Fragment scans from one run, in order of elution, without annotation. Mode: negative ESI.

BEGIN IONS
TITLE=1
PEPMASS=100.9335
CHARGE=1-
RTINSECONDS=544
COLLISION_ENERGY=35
80.363 100
60.378 84
96.351 83
77.940 82
56.216 77
71.483 76
70.391 75
80.297 75
78.481 75
64.179 74
END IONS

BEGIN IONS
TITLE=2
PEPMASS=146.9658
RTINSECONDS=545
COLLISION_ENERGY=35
61.988 100
102.931 20
102.948 13
89.024 8
100.933 8
102.937 7
80.030 6
56.949 5
68.922 5
END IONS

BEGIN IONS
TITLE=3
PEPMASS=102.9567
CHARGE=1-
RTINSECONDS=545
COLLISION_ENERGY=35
94.539 100
52.077 90
95.615 87
52.190 87
100.156 86
88.374 85
87.179 85
64.407 85
END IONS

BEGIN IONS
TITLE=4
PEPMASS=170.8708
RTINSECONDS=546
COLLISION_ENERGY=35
126.880 100
125.872 3
END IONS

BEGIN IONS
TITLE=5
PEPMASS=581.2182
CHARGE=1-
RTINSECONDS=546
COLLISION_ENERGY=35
287.129 100
513.227 93
469.238 68
302.152 24
303.160 11
581.213 10
315.160 4
57.025 3
END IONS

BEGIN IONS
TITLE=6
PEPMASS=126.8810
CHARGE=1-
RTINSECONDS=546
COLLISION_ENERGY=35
126.880 100
51.276 47
80.256 42
85.411 41
66.684 40
61.554 39
END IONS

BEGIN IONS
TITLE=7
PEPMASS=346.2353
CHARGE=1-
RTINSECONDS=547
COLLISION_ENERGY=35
78.958 100
235.857 56
96.969 29
117.865 27
192.875 26
95.916 25
END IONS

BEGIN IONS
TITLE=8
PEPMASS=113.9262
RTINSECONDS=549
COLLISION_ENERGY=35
113.926 100
97.931 100
78.230 19
64.273 18
52.632 17
93.639 17
53.137 16
102.393 16
END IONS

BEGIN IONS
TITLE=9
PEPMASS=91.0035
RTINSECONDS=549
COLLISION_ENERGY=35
67.940 100
65.197 92
52.890 89
53.522 85
68.745 84
57.031 83
85.969 82
END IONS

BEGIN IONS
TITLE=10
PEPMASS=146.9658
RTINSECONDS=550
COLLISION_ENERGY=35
61.988 100
102.931 23
102.948 16
89.024 7
100.933 7
57.078 5
57.911 5
END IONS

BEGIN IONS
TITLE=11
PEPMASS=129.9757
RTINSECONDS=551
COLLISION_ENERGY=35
61.988 100
88.040 20
88.082 8
END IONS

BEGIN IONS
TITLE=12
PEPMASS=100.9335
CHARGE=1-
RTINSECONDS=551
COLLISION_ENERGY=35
94.849 100
88.239 97
END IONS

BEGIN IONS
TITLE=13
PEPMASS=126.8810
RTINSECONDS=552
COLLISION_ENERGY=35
126.880 100
92.903 40
END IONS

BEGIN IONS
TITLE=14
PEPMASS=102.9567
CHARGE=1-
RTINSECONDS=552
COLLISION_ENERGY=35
100.973 100
96.955 97
76.766 91
END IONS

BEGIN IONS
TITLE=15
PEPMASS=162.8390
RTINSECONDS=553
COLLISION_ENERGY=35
162.838 100
118.992 5
118.029 2
151.997 2
END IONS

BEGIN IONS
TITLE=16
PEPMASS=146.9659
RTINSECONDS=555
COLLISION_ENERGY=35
61.988 100
102.931 18
102.948 11
89.024 5
146.965 5
53.955 5
102.937 4
100.933 4
101.924 4
END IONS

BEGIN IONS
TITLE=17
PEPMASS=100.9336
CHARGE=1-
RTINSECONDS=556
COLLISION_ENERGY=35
70.661 100
98.046 90
100.933 86
67.549 81
END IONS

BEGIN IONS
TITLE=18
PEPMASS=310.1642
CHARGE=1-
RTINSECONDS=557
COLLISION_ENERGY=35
264.157 100
242.175 73
225.149 21
181.159 20
244.131 7
246.146 6
224.165 3
236.162 2
END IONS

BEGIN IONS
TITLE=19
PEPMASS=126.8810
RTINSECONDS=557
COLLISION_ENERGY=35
126.880 100
88.713 97
79.499 96
96.541 86
67.640 85
65.776 83
51.860 81
74.901 80
51.467 79
53.831 75
END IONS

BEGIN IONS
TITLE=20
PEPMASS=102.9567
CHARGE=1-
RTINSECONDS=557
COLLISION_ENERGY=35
50.037 100
81.644 98
65.028 95
81.255 94
70.760 91
90.256 89
END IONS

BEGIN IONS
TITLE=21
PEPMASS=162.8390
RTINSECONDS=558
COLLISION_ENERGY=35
162.838 100
118.991 8
90.560 3
59.528 3
76.866 3
60.505 3
98.135 3
90.203 3
128.565 3
79.334 3
END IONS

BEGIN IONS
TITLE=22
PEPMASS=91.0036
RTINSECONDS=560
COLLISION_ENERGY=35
84.582 100
50.178 95
58.118 94
74.237 93
END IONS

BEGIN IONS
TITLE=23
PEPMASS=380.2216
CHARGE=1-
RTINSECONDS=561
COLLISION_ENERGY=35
312.171 100
375.772 18
324.836 18
353.745 16
164.998 16
334.069 15
226.125 15
180.903 14
208.061 14
96.959 14
END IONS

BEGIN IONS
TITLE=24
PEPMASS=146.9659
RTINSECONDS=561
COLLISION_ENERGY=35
61.988 100
102.931 17
89.024 5
102.948 4
128.067 4
END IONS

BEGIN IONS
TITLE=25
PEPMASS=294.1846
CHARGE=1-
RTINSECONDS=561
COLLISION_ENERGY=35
96.959 100
294.183 62
79.957 45
191.892 39
92.027 38
206.836 35
116.853 34
70.887 33
END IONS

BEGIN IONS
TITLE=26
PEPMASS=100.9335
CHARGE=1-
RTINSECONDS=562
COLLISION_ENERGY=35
100.933 100
94.375 94
67.453 92
77.550 89
50.847 85
END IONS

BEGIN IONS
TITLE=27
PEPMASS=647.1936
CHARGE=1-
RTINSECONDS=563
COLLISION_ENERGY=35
571.173 100
512.160 14
527.183 8
647.188 8
570.170 6
603.163 4
511.155 2
END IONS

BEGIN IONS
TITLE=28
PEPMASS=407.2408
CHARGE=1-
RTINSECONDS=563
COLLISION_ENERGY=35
61.988 100
339.197 86
148.806 29
148.825 21
78.958 20
148.816 19
292.239 18
391.825 17
61.967 17
212.973 16
END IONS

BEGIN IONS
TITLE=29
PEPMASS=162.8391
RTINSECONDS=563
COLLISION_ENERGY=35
162.838 100
118.991 2
59.916 2
81.985 2
118.029 2
END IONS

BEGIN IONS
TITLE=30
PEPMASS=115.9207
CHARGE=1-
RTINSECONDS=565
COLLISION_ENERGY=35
99.925 100
115.920 89
END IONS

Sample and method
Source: Homo sapiens
Instrument: Thermo Fusion Tribrid Orbitrap
Clinical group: ulcerative colitis
Material: colon biopsy
Treatment: before FMT-AID
Sample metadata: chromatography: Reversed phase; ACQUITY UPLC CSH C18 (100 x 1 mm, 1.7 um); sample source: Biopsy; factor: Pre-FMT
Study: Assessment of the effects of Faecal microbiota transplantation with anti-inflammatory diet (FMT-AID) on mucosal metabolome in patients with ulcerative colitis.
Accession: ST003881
